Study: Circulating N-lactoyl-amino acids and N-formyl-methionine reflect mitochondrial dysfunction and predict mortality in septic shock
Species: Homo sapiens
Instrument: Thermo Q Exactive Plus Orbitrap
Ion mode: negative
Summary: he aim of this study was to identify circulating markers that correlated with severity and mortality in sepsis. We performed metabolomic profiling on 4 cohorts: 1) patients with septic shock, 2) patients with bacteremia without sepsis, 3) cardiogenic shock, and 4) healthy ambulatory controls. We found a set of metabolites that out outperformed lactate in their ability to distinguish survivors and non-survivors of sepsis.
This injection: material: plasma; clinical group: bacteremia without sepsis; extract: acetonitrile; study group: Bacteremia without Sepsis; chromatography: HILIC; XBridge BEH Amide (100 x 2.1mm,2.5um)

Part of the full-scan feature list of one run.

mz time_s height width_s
172.062 275 7.0e4 11
194.046 275 6.7e4 11
119.031 275 6.2e4 7
437.993 275 5.3e4 10
183.078 275 4.4e4 7
318.997 275 4.3e4 5
104.027 275 3.9e4 7
159.029 275 3.5e4 27
146.034 275 3.3e4 6
257.080 276 5.2e5 5
223.098 276 2.8e5 6
715.223 276 2.0e5 4
302.661 276 1.7e5 6
295.119 276 1.5e5 4
310.108 276 1.2e5 6
223.009 276 9.2e4 6
265.056 276 3.7e4 7
456.003 276 3.1e4 8
437.034 277 3.9e5 6
147.030 277 3.2e5 12
410.060 277 3.0e5 6
171.041 277 2.6e5 5
789.065 277 1.7e5 6
157.025 277 1.6e5 5
195.035 277 1.5e5 6
124.023 277 1.5e5 6
132.997 277 1.4e5 10
811.047 277 1.4e5 7
211.001 277 1.3e5 4
393.045 277 1.3e5 6
215.104 277 1.2e5 6
259.013 277 1.2e5 5
352.177 277 1.1e5 6
147.066 277 9.5e4 6
163.008 277 9.1e4 6
125.900 277 8.8e4 20
874.154 277 8.3e4 5
476.032 277 8.1e4 8
282.067 277 5.9e4 5
324.058 277 5.6e4 6
